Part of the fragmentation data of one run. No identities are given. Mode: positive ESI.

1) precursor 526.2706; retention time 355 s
Masse 526.268, Int. 1.00
Masse 511.380, Int. 0.15
Masse 467.196, Int. 0.14
Masse 465.244, Int. 0.67
Masse 406.226, Int. 0.15
Masse 405.224, Int. 0.84
Masse 371.224, Int. 0.48
Masse 345.210, Int. 0.30
Masse 317.299, Int. 0.15
Masse 203.180, Int. 0.18
Masse 175.150, Int. 0.16
Masse 147.114, Int. 0.14
Masse 133.083, Int. 0.32
Masse 81.068, Int. 0.17

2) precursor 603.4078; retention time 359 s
Masse 603.408, Int. 1.00
Masse 563.469, Int. 0.06
Masse 469.280, Int. 0.07
Masse 464.200, Int. 0.07
Masse 455.784, Int. 0.07
Masse 361.213, Int. 0.07
Masse 345.220, Int. 0.07
Masse 229.191, Int. 0.14
Masse 187.099, Int. 0.06
Masse 160.121, Int. 0.06
Masse 155.100, Int. 0.07
Masse 149.128, Int. 0.06
Masse 129.034, Int. 0.06
Masse 109.108, Int. 0.06

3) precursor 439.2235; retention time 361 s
Masse 439.229, Int. 1.00
Masse 437.295, Int. 0.09
Masse 437.247, Int. 0.53
Masse 379.205, Int. 0.22
Masse 320.187, Int. 0.12
Masse 319.191, Int. 0.08
Masse 305.744, Int. 0.08
Masse 299.218, Int. 0.07
Masse 205.200, Int. 0.09
Masse 178.163, Int. 0.08
Masse 177.163, Int. 0.15
Masse 135.114, Int. 0.15
Masse 125.095, Int. 0.07
Masse 121.100, Int. 0.10

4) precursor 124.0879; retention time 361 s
Masse 124.085, Int. 1.00
Masse 114.969, Int. 0.10
Masse 105.066, Int. 0.09
Masse 90.945, Int. 0.06
Masse 83.059, Int. 0.09

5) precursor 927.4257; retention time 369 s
Masse 927.433, Int. 1.00
Masse 925.452, Int. 0.22
Masse 868.413, Int. 0.12
Masse 867.389, Int. 0.19
Masse 811.469, Int. 0.13
Masse 808.899, Int. 0.10
Masse 807.367, Int. 0.10
Masse 782.870, Int. 0.09
Masse 747.344, Int. 0.09
Masse 634.174, Int. 0.11
Masse 525.284, Int. 0.12
Masse 366.300, Int. 0.09
Masse 366.251, Int. 0.09
Masse 177.114, Int. 0.14

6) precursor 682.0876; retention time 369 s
Masse 682.078, Int. 0.86
Masse 680.434, Int. 0.58
Masse 680.107, Int. 0.39
Masse 679.443, Int. 0.38
Masse 678.788, Int. 0.25
Masse 248.205, Int. 0.24
Masse 247.199, Int. 0.31
Masse 188.101, Int. 0.31
Masse 177.119, Int. 0.32
Masse 166.089, Int. 0.26
Masse 144.073, Int. 0.29
Masse 133.086, Int. 1.00
Masse 89.058, Int. 0.33
Masse 85.099, Int. 0.30

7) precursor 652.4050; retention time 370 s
Masse 652.396, Int. 1.00
Masse 650.747, Int. 0.44
Masse 647.058, Int. 0.22
Masse 645.066, Int. 0.29
Masse 311.202, Int. 0.29
Masse 221.141, Int. 0.27
Masse 199.121, Int. 0.22
Masse 177.113, Int. 0.31
Masse 165.091, Int. 0.26
Masse 144.075, Int. 0.46
Masse 133.084, Int. 0.87
Masse 124.078, Int. 0.28
Masse 121.062, Int. 0.28
Masse 89.057, Int. 0.46

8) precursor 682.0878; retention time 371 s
Masse 682.094, Int. 0.96
Masse 680.434, Int. 1.00
Masse 680.116, Int. 0.41
Masse 679.451, Int. 0.46
Masse 495.257, Int. 0.52
Masse 451.226, Int. 0.41
Masse 247.205, Int. 0.59
Masse 210.117, Int. 0.63
Masse 177.111, Int. 0.66
Masse 166.089, Int. 0.40
Masse 133.085, Int. 0.74
Masse 121.061, Int. 0.54
Masse 89.058, Int. 0.81
Masse 87.042, Int. 0.40

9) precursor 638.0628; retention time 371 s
Masse 638.058, Int. 1.00
Masse 636.410, Int. 0.52
Masse 636.073, Int. 0.20
Masse 407.207, Int. 0.17
Masse 322.193, Int. 0.16
Masse 311.206, Int. 0.17
Masse 265.163, Int. 0.14
Masse 247.203, Int. 0.29
Masse 221.140, Int. 0.17
Masse 177.112, Int. 0.35
Masse 166.088, Int. 0.14
Masse 133.086, Int. 0.77
Masse 127.146, Int. 0.23
Masse 89.059, Int. 0.60

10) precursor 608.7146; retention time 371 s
Masse 608.711, Int. 0.49
Masse 606.723, Int. 0.38
Masse 451.234, Int. 0.35
Masse 291.230, Int. 0.29
Masse 254.144, Int. 0.19
Masse 232.131, Int. 0.17
Masse 221.137, Int. 0.34
Masse 188.100, Int. 0.22
Masse 177.112, Int. 0.22
Masse 165.091, Int. 0.22
Masse 144.077, Int. 0.34
Masse 133.084, Int. 1.00
Masse 89.058, Int. 0.42
Masse 87.042, Int. 0.18

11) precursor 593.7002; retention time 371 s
Masse 593.696, Int. 0.54
Masse 592.047, Int. 0.22
Masse 588.025, Int. 0.18
Masse 586.705, Int. 0.31
Masse 333.215, Int. 0.17
Masse 291.228, Int. 0.16
Masse 243.151, Int. 0.21
Masse 177.110, Int. 0.26
Masse 166.088, Int. 0.19
Masse 144.076, Int. 0.31
Masse 133.084, Int. 1.00
Masse 102.069, Int. 0.16
Masse 89.058, Int. 0.75
Masse 85.099, Int. 0.32

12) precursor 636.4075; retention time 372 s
Masse 636.407, Int. 0.86
Masse 630.399, Int. 0.26
Masse 451.227, Int. 0.32
Masse 363.174, Int. 0.20
Masse 265.174, Int. 0.21
Masse 247.206, Int. 0.43
Masse 210.114, Int. 0.20
Masse 177.102, Int. 0.29
Masse 166.090, Int. 0.31
Masse 133.084, Int. 1.00
Masse 127.146, Int. 0.21
Masse 102.067, Int. 0.44
Masse 89.058, Int. 0.61
Masse 85.101, Int. 0.25

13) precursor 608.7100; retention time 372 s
Masse 608.706, Int. 0.95
Masse 607.059, Int. 0.35
Masse 606.716, Int. 0.43
Masse 603.033, Int. 0.28
Masse 602.697, Int. 0.33
Masse 210.114, Int. 0.30
Masse 188.103, Int. 0.41
Masse 177.112, Int. 0.60
Masse 166.091, Int. 0.62
Masse 155.097, Int. 0.28
Masse 133.085, Int. 1.00
Masse 121.063, Int. 0.30
Masse 89.058, Int. 0.90
Masse 85.099, Int. 0.28

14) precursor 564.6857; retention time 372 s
Masse 564.681, Int. 0.40
Masse 451.228, Int. 0.30
Masse 333.216, Int. 0.27
Masse 291.231, Int. 0.25
Masse 289.189, Int. 0.35
Masse 210.117, Int. 0.38
Masse 177.110, Int. 0.70
Masse 166.088, Int. 0.46
Masse 144.075, Int. 0.49
Masse 133.084, Int. 1.00
Masse 127.146, Int. 0.39
Masse 121.064, Int. 0.26
Masse 102.067, Int. 0.28
Masse 89.058, Int. 0.76

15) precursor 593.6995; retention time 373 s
Masse 593.701, Int. 0.42
Masse 451.234, Int. 0.17
Masse 407.208, Int. 0.18
Masse 355.228, Int. 0.19
Masse 247.203, Int. 0.21
Masse 221.135, Int. 0.23
Masse 210.119, Int. 0.20
Masse 188.102, Int. 0.21
Masse 177.112, Int. 0.51
Masse 166.090, Int. 0.19
Masse 144.077, Int. 0.26
Masse 133.084, Int. 1.00
Masse 89.058, Int. 0.74
Masse 85.099, Int. 0.27

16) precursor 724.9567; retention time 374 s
Masse 724.959, Int. 1.00
Masse 722.984, Int. 0.24
Masse 722.485, Int. 0.34
Masse 716.471, Int. 0.11
Masse 292.232, Int. 0.09
Masse 291.230, Int. 0.18
Masse 247.203, Int. 0.12
Masse 221.135, Int. 0.24
Masse 177.112, Int. 0.14
Masse 144.074, Int. 0.10
Masse 133.085, Int. 0.50
Masse 121.062, Int. 0.08
Masse 89.059, Int. 0.21
Masse 87.042, Int. 0.10

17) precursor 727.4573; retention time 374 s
Masse 725.463, Int. 0.88
Masse 724.962, Int. 1.00
Masse 717.444, Int. 0.13
Masse 716.950, Int. 0.16
Masse 716.450, Int. 0.21
Masse 291.230, Int. 0.17
Masse 265.165, Int. 0.12
Masse 247.205, Int. 0.13
Masse 243.152, Int. 0.20
Masse 221.138, Int. 0.18
Masse 177.111, Int. 0.26
Masse 144.077, Int. 0.10
Masse 133.083, Int. 0.55
Masse 89.059, Int. 0.57

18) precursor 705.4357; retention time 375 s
Masse 703.447, Int. 0.80
Masse 702.944, Int. 1.00
Masse 694.924, Int. 0.07
Masse 694.432, Int. 0.13
Masse 291.232, Int. 0.14
Masse 247.201, Int. 0.14
Masse 221.136, Int. 0.08
Masse 199.122, Int. 0.07
Masse 188.107, Int. 0.07
Masse 177.112, Int. 0.23
Masse 133.085, Int. 0.31
Masse 117.090, Int. 0.08
Masse 89.058, Int. 0.15
Masse 87.042, Int. 0.07

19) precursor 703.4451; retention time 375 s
Masse 703.448, Int. 1.00
Masse 700.965, Int. 0.32
Masse 700.464, Int. 0.39
Masse 691.957, Int. 0.14
Masse 495.253, Int. 0.17
Masse 291.232, Int. 0.22
Masse 247.204, Int. 0.32
Masse 177.110, Int. 0.26
Masse 165.090, Int. 0.15
Masse 147.077, Int. 0.13
Masse 133.084, Int. 0.59
Masse 121.063, Int. 0.14
Masse 89.059, Int. 0.38
Masse 85.100, Int. 0.17

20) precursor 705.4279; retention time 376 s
Masse 705.425, Int. 1.00
Masse 703.446, Int. 0.49
Masse 702.945, Int. 0.60
Masse 694.432, Int. 0.13
Masse 291.231, Int. 0.09
Masse 265.162, Int. 0.04
Masse 247.203, Int. 0.05
Masse 221.135, Int. 0.10
Masse 199.122, Int. 0.04
Masse 177.111, Int. 0.10
Masse 133.084, Int. 0.14
Masse 131.068, Int. 0.06
Masse 89.058, Int. 0.10
Masse 87.041, Int. 0.05

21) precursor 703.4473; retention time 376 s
Masse 703.448, Int. 1.00
Masse 701.474, Int. 0.17
Masse 700.970, Int. 0.30
Masse 700.475, Int. 0.18
Masse 694.438, Int. 0.20
Masse 407.205, Int. 0.14
Masse 291.232, Int. 0.24
Masse 247.204, Int. 0.16
Masse 177.110, Int. 0.32
Masse 144.074, Int. 0.14
Masse 133.084, Int. 0.47
Masse 121.061, Int. 0.18
Masse 89.059, Int. 0.34
Masse 87.043, Int. 0.15

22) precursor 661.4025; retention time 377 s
Masse 661.397, Int. 1.00
Masse 659.421, Int. 0.26
Masse 658.917, Int. 0.49
Masse 650.897, Int. 0.06
Masse 650.407, Int. 0.07
Masse 291.233, Int. 0.06
Masse 221.140, Int. 0.07
Masse 199.125, Int. 0.06
Masse 177.110, Int. 0.06
Masse 133.086, Int. 0.11
Masse 121.063, Int. 0.05
Masse 89.059, Int. 0.09
Masse 87.043, Int. 0.06
Masse 85.099, Int. 0.06

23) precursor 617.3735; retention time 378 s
Masse 617.371, Int. 1.00
Masse 615.394, Int. 0.26
Masse 614.894, Int. 0.42
Masse 606.877, Int. 0.06
Masse 540.005, Int. 0.09
Masse 475.994, Int. 0.07
Masse 393.969, Int. 0.07
Masse 291.228, Int. 0.05
Masse 269.934, Int. 0.05
Masse 265.162, Int. 0.05
Masse 221.135, Int. 0.07
Masse 177.111, Int. 0.11
Masse 133.083, Int. 0.15
Masse 89.058, Int. 0.11

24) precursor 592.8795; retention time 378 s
Masse 592.882, Int. 1.00
Masse 590.900, Int. 0.16
Masse 585.364, Int. 0.16
Masse 584.367, Int. 0.44
Masse 581.891, Int. 0.27
Masse 291.227, Int. 0.22
Masse 254.143, Int. 0.18
Masse 221.140, Int. 0.24
Masse 199.126, Int. 0.16
Masse 177.108, Int. 0.18
Masse 133.083, Int. 0.52
Masse 121.064, Int. 0.23
Masse 89.057, Int. 0.73
Masse 85.100, Int. 0.23

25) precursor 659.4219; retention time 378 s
Masse 659.419, Int. 1.00
Masse 656.947, Int. 0.19
Masse 656.428, Int. 0.18
Masse 651.412, Int. 0.28
Masse 650.388, Int. 0.22
Masse 451.223, Int. 0.16
Masse 291.230, Int. 0.36
Masse 265.164, Int. 0.16
Masse 247.206, Int. 0.24
Masse 221.135, Int. 0.23
Masse 177.111, Int. 0.21
Masse 133.085, Int. 0.31
Masse 89.058, Int. 0.59
Masse 85.099, Int. 0.19

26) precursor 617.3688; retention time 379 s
Masse 617.371, Int. 1.00
Masse 615.397, Int. 0.21
Masse 614.893, Int. 0.36
Masse 606.383, Int. 0.09
Masse 540.005, Int. 0.21
Masse 475.992, Int. 0.08
Masse 413.972, Int. 0.08
Masse 393.970, Int. 0.13
Masse 331.952, Int. 0.09
Masse 290.925, Int. 0.10
Masse 229.919, Int. 0.08
Masse 133.085, Int. 0.17
Masse 121.064, Int. 0.10
Masse 89.058, Int. 0.09

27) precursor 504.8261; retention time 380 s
Masse 502.356, Int. 0.66
Masse 496.321, Int. 0.56
Masse 433.745, Int. 0.91
Masse 433.243, Int. 0.75
Masse 311.201, Int. 0.53
Masse 291.242, Int. 0.69
Masse 247.207, Int. 0.66
Masse 232.127, Int. 0.74
Masse 221.139, Int. 0.80
Masse 165.090, Int. 0.59
Masse 133.084, Int. 0.59
Masse 121.064, Int. 1.00
Masse 89.056, Int. 0.68
Masse 85.100, Int. 0.80

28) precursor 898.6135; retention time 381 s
Masse 898.618, Int. 1.00
Masse 895.483, Int. 0.11
Masse 881.615, Int. 0.10
Masse 881.569, Int. 0.08
Masse 817.466, Int. 0.15
Masse 481.266, Int. 0.11
Masse 335.258, Int. 0.09
Masse 291.232, Int. 0.15
Masse 289.187, Int. 0.08
Masse 247.204, Int. 0.38
Masse 223.973, Int. 0.09
Masse 135.082, Int. 0.08
Masse 133.085, Int. 0.11
Masse 89.058, Int. 0.10

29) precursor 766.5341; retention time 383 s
Masse 766.536, Int. 1.00
Masse 763.497, Int. 0.14
Masse 763.448, Int. 0.14
Masse 383.346, Int. 0.08
Masse 292.230, Int. 0.14
Masse 291.230, Int. 0.16
Masse 247.204, Int. 0.26
Masse 207.137, Int. 0.08
Masse 177.115, Int. 0.11
Masse 165.091, Int. 0.07
Masse 133.083, Int. 0.25
Masse 89.058, Int. 0.19
Masse 87.044, Int. 0.12
Masse 85.099, Int. 0.09

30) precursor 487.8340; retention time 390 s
Masse 485.309, Int. 0.48
Masse 479.810, Int. 0.40
Masse 479.312, Int. 0.43
Masse 435.289, Int. 0.40
Masse 395.735, Int. 0.42
Masse 395.222, Int. 0.92
Masse 345.231, Int. 0.38
Masse 232.126, Int. 0.47
Masse 210.113, Int. 0.38
Masse 177.112, Int. 0.91
Masse 166.089, Int. 0.69
Masse 133.082, Int. 1.00
Masse 89.057, Int. 0.54
Masse 85.101, Int. 0.44

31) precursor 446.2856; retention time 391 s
Masse 446.286, Int. 1.00
Masse 443.337, Int. 0.05
Masse 419.223, Int. 0.04
Masse 351.703, Int. 0.06
Masse 351.191, Int. 0.07
Masse 294.206, Int. 0.04
Masse 276.150, Int. 0.04
Masse 221.139, Int. 0.04
Masse 199.122, Int. 0.04
Masse 188.105, Int. 0.06
Masse 166.092, Int. 0.11
Masse 133.084, Int. 0.13
Masse 89.057, Int. 0.18
Masse 85.096, Int. 0.05

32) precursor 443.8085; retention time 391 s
Masse 435.789, Int. 0.34
Masse 435.299, Int. 0.92
Masse 351.196, Int. 0.74
Masse 315.176, Int. 0.57
Masse 283.236, Int. 0.34
Masse 279.052, Int. 0.35
Masse 210.116, Int. 0.85
Masse 188.105, Int. 0.83
Masse 177.110, Int. 0.72
Masse 166.069, Int. 0.32
Masse 140.855, Int. 0.41
Masse 133.086, Int. 0.46
Masse 111.118, Int. 0.35
Masse 89.057, Int. 1.00

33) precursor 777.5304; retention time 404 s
Masse 777.537, Int. 1.00
Masse 775.006, Int. 0.11
Masse 773.581, Int. 0.10
Masse 733.924, Int. 0.09
Masse 655.410, Int. 0.09
Masse 601.353, Int. 0.13
Masse 298.915, Int. 0.09
Masse 247.217, Int. 0.12
Masse 184.059, Int. 0.09
Masse 183.092, Int. 0.09
Masse 177.157, Int. 0.10
Masse 136.074, Int. 0.12
Masse 89.056, Int. 0.10
Masse 85.104, Int. 0.10

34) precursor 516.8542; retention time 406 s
Masse 508.850, Int. 0.64
Masse 508.348, Int. 0.58
Masse 505.870, Int. 0.59
Masse 417.749, Int. 0.51
Masse 298.168, Int. 0.56
Masse 291.219, Int. 0.40
Masse 199.122, Int. 0.46
Masse 177.115, Int. 0.65
Masse 166.090, Int. 0.58
Masse 144.075, Int. 0.58
Masse 134.087, Int. 0.41
Masse 133.084, Int. 0.41
Masse 117.088, Int. 0.75
Masse 89.057, Int. 1.00

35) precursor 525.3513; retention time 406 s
Masse 525.350, Int. 1.00
Masse 523.756, Int. 0.08
Masse 516.835, Int. 0.12
Masse 510.410, Int. 0.17
Masse 509.400, Int. 0.27
Masse 491.391, Int. 0.09
Masse 327.201, Int. 0.11
Masse 271.264, Int. 0.16
Masse 186.123, Int. 0.11
Masse 177.114, Int. 0.12
Masse 175.129, Int. 0.08
Masse 133.081, Int. 0.08
Masse 117.090, Int. 0.08
Masse 83.082, Int. 0.07

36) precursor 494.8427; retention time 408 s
Masse 493.313, Int. 0.78
Masse 486.842, Int. 0.53
Masse 486.318, Int. 0.39
Masse 395.228, Int. 0.81
Masse 373.216, Int. 0.36
Masse 254.142, Int. 1.00
Masse 232.131, Int. 0.84
Masse 210.113, Int. 0.47
Masse 188.102, Int. 0.53
Masse 166.090, Int. 0.58
Masse 144.076, Int. 0.50
Masse 133.085, Int. 0.74
Masse 111.112, Int. 0.34
Masse 89.058, Int. 0.63

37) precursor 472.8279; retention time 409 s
Masse 464.819, Int. 0.61
Masse 464.317, Int. 0.47
Masse 419.240, Int. 0.29
Masse 373.210, Int. 0.40
Masse 363.170, Int. 0.43
Masse 323.228, Int. 0.38
Masse 279.203, Int. 0.29
Masse 221.136, Int. 0.37
Masse 210.115, Int. 0.87
Masse 188.103, Int. 0.52
Masse 166.088, Int. 0.54
Masse 133.084, Int. 0.93
Masse 89.058, Int. 1.00
Masse 85.101, Int. 0.42

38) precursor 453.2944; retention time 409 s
Masse 453.293, Int. 1.00
Masse 442.800, Int. 0.04
Masse 442.304, Int. 0.07
Masse 351.207, Int. 0.04
Masse 232.130, Int. 0.05
Masse 199.121, Int. 0.06
Masse 188.103, Int. 0.08
Masse 177.114, Int. 0.16
Masse 166.091, Int. 0.07
Masse 144.077, Int. 0.06
Masse 133.083, Int. 0.08
Masse 102.066, Int. 0.05
Masse 89.056, Int. 0.07
Masse 85.101, Int. 0.04

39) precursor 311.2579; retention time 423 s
Masse 311.254, Int. 1.00
Masse 276.277, Int. 0.05
Masse 241.153, Int. 0.06
Masse 237.107, Int. 0.06
Masse 228.209, Int. 0.10
Masse 201.159, Int. 0.05
Masse 191.182, Int. 0.07
Masse 181.153, Int. 0.06
Masse 123.112, Int. 0.07
Masse 85.100, Int. 0.04

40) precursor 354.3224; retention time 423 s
Masse 350.320, Int. 0.13
Masse 332.305, Int. 0.18
Masse 332.266, Int. 0.10
Masse 331.303, Int. 1.00
Masse 313.289, Int. 0.22
Masse 292.158, Int. 0.12
Masse 193.117, Int. 0.10
Masse 191.180, Int. 0.11
Masse 147.083, Int. 0.15
Masse 118.067, Int. 0.11
Masse 111.113, Int. 0.11
Masse 101.042, Int. 0.18
Masse 77.002, Int. 0.11
Masse 75.025, Int. 0.10

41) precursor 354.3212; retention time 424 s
Masse 354.317, Int. 0.56
Masse 349.299, Int. 0.16
Masse 335.315, Int. 0.10
Masse 332.303, Int. 0.14
Masse 331.303, Int. 1.00
Masse 313.283, Int. 0.34
Masse 136.074, Int. 0.14
Masse 127.092, Int. 0.15
Masse 117.073, Int. 0.15
Masse 111.057, Int. 0.11
Masse 107.048, Int. 0.11
Masse 99.059, Int. 0.13
Masse 97.047, Int. 0.12
Masse 77.003, Int. 0.11

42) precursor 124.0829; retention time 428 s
Masse 124.085, Int. 1.00
Masse 95.055, Int. 0.02
Masse 83.059, Int. 0.03

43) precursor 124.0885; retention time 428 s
Masse 124.085, Int. 1.00
Masse 107.060, Int. 0.03
Masse 99.943, Int. 0.03

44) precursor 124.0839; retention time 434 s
Masse 124.086, Int. 1.00
Masse 84.041, Int. 0.02
Masse 83.061, Int. 0.03

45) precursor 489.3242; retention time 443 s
Masse 489.323, Int. 1.00
Masse 487.823, Int. 0.10
Masse 487.353, Int. 0.08
Masse 486.836, Int. 0.07
Masse 479.333, Int. 0.15
Masse 478.835, Int. 0.16
Masse 478.338, Int. 0.13
Masse 211.245, Int. 0.13
Masse 177.109, Int. 0.12
Masse 166.095, Int. 0.13
Masse 133.085, Int. 0.15
Masse 89.058, Int. 0.22
Masse 87.043, Int. 0.10
Masse 85.076, Int. 0.10

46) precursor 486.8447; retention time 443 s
Masse 478.841, Int. 0.75
Masse 453.068, Int. 0.56
Masse 373.223, Int. 0.80
Masse 371.358, Int. 0.66
Masse 362.725, Int. 1.00
Masse 303.181, Int. 0.71
Masse 276.153, Int. 0.53
Masse 254.140, Int. 0.61
Masse 232.123, Int. 0.64
Masse 188.100, Int. 0.76
Masse 166.092, Int. 0.54
Masse 144.076, Int. 0.63
Masse 111.073, Int. 0.53
Masse 89.056, Int. 0.95

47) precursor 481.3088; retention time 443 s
Masse 481.309, Int. 1.00
Masse 479.305, Int. 0.19
Masse 476.355, Int. 0.14
Masse 475.855, Int. 0.33
Masse 443.351, Int. 0.23
Masse 442.240, Int. 0.22
Masse 437.238, Int. 0.16
Masse 421.246, Int. 0.16
Masse 378.199, Int. 0.16
Masse 373.215, Int. 0.15
Masse 329.275, Int. 0.20
Masse 326.271, Int. 0.18
Masse 134.088, Int. 0.14
Masse 111.113, Int. 0.14

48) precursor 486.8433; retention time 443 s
Masse 485.340, Int. 0.23
Masse 478.838, Int. 0.43
Masse 478.319, Int. 0.36
Masse 373.211, Int. 1.00
Masse 337.086, Int. 0.22
Masse 336.233, Int. 0.20
Masse 333.178, Int. 0.34
Masse 210.110, Int. 0.29
Masse 188.100, Int. 0.18
Masse 166.088, Int. 0.36
Masse 155.175, Int. 0.18
Masse 144.080, Int. 0.43
Masse 91.067, Int. 0.22
Masse 89.058, Int. 0.40

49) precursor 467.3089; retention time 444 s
Masse 467.312, Int. 1.00
Masse 465.320, Int. 0.08
Masse 406.219, Int. 0.07
Masse 299.309, Int. 0.08
Masse 285.822, Int. 0.06
Masse 239.156, Int. 0.06
Masse 228.205, Int. 0.06
Masse 210.110, Int. 0.08
Masse 155.098, Int. 0.06
Masse 152.115, Int. 0.09
Masse 102.065, Int. 0.06
Masse 89.056, Int. 0.12
Masse 85.103, Int. 0.06
Masse 80.052, Int. 0.07

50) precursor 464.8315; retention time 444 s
Masse 456.825, Int. 0.65
Masse 438.170, Int. 0.51
Masse 359.771, Int. 0.89
Masse 329.195, Int. 0.65
Masse 273.158, Int. 0.67
Masse 239.155, Int. 0.58
Masse 199.122, Int. 0.95
Masse 198.184, Int. 0.54
Masse 190.014, Int. 0.49
Masse 188.101, Int. 0.51
Masse 146.091, Int. 0.61
Masse 124.079, Int. 1.00
Masse 117.087, Int. 0.81
Masse 89.059, Int. 0.95

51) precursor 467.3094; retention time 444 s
Masse 467.310, Int. 1.00
Masse 456.313, Int. 0.15
Masse 351.197, Int. 0.09
Masse 271.154, Int. 0.03
Masse 239.143, Int. 0.03
Masse 232.123, Int. 0.04
Masse 188.102, Int. 0.03
Masse 175.127, Int. 0.04
Masse 136.120, Int. 0.03
Masse 133.083, Int. 0.06
Masse 102.068, Int. 0.05
Masse 97.096, Int. 0.04
Masse 89.057, Int. 0.04
Masse 85.098, Int. 0.03

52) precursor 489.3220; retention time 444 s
Masse 489.327, Int. 1.00
Masse 487.324, Int. 0.18
Masse 486.429, Int. 0.04
Masse 486.366, Int. 0.06
Masse 478.301, Int. 0.04
Masse 373.212, Int. 0.10
Masse 369.720, Int. 0.04
Masse 337.260, Int. 0.04
Masse 232.129, Int. 0.10
Masse 210.110, Int. 0.05
Masse 177.111, Int. 0.04
Masse 133.085, Int. 0.08
Masse 89.058, Int. 0.18
Masse 85.102, Int. 0.04

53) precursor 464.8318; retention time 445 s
Masse 456.807, Int. 0.50
Masse 456.314, Int. 0.46
Masse 324.723, Int. 0.32
Masse 297.088, Int. 0.28
Masse 254.138, Int. 0.54
Masse 177.123, Int. 0.32
Masse 155.175, Int. 0.29
Masse 146.092, Int. 0.32
Masse 141.165, Int. 0.31
Masse 124.076, Int. 0.35
Masse 102.067, Int. 0.35
Masse 99.119, Int. 0.35
Masse 90.062, Int. 0.28
Masse 89.058, Int. 1.00

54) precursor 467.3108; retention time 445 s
Masse 467.306, Int. 1.00
Masse 465.316, Int. 0.04
Masse 456.322, Int. 0.05
Masse 351.701, Int. 0.03
Masse 351.206, Int. 0.05
Masse 322.100, Int. 0.03
Masse 210.115, Int. 0.08
Masse 166.090, Int. 0.04
Masse 157.124, Int. 0.03
Masse 144.073, Int. 0.03
Masse 133.083, Int. 0.03
Masse 117.091, Int. 0.06
Masse 116.075, Int. 0.03
Masse 97.098, Int. 0.04

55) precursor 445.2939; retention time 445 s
Masse 445.294, Int. 1.00
Masse 443.326, Int. 0.07
Masse 421.324, Int. 0.07
Masse 399.301, Int. 0.06
Masse 329.198, Int. 0.06
Masse 231.128, Int. 0.06
Masse 221.110, Int. 0.06
Masse 219.127, Int. 0.07
Masse 189.105, Int. 0.08
Masse 177.109, Int. 0.18
Masse 172.014, Int. 0.06
Masse 133.085, Int. 0.08
Masse 107.073, Int. 0.08
Masse 89.059, Int. 0.06

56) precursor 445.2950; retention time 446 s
Masse 445.296, Int. 1.00
Masse 443.330, Int. 0.04
Masse 403.277, Int. 0.03
Masse 333.188, Int. 0.04
Masse 266.172, Int. 0.03
Masse 239.110, Int. 0.04
Masse 199.124, Int. 0.06
Masse 177.113, Int. 0.07
Masse 155.095, Int. 0.03
Masse 133.084, Int. 0.04
Masse 118.014, Int. 0.04
Masse 103.048, Int. 0.04
Masse 85.101, Int. 0.04
Masse 83.083, Int. 0.04

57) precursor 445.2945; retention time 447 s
Masse 445.298, Int. 1.00
Masse 443.334, Int. 0.17
Masse 443.297, Int. 0.17
Masse 438.251, Int. 0.05
Masse 351.045, Int. 0.04
Masse 285.017, Int. 0.05
Masse 275.273, Int. 0.05
Masse 260.248, Int. 0.05
Masse 239.151, Int. 0.04
Masse 232.138, Int. 0.07
Masse 155.094, Int. 0.05
Masse 151.095, Int. 0.06
Masse 133.082, Int. 0.11
Masse 89.065, Int. 0.07

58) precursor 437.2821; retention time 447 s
Masse 437.287, Int. 0.29
Masse 435.326, Int. 0.05
Masse 393.778, Int. 0.06
Masse 377.284, Int. 0.07
Masse 375.173, Int. 0.04
Masse 348.224, Int. 0.06
Masse 267.170, Int. 0.05
Masse 244.094, Int. 0.05
Masse 177.113, Int. 0.07
Masse 177.052, Int. 0.05
Masse 100.991, Int. 0.06
Masse 98.983, Int. 1.00
Masse 95.046, Int. 0.05
Masse 83.084, Int. 0.05

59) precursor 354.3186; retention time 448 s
Masse 354.315, Int. 0.44
Masse 349.307, Int. 0.15
Masse 332.311, Int. 0.20
Masse 331.302, Int. 1.00
Masse 313.292, Int. 0.44
Masse 295.293, Int. 0.10
Masse 251.272, Int. 0.10
Masse 167.174, Int. 0.08
Masse 131.087, Int. 0.15
Masse 113.079, Int. 0.12
Masse 97.097, Int. 0.07
Masse 95.083, Int. 0.07
Masse 93.037, Int. 0.12
Masse 79.020, Int. 0.08

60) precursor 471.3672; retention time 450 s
Masse 471.362, Int. 1.00
Masse 469.427, Int. 0.05
Masse 469.320, Int. 0.20
Masse 469.247, Int. 0.06
Masse 468.423, Int. 0.10
Masse 455.003, Int. 0.06
Masse 369.793, Int. 0.05
Masse 303.833, Int. 0.07
Masse 284.812, Int. 0.06
Masse 214.126, Int. 0.08
Masse 162.909, Int. 0.08
Masse 130.079, Int. 0.07
Masse 107.034, Int. 0.05
Masse 90.053, Int. 0.07

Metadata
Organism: Homo sapiens
Acquired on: maXis impact HD
Method: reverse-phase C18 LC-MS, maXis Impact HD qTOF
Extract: 90% ethanol-water
Material: stool (fecal swab)
Data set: American Gut Phase 1 - Metabolomics
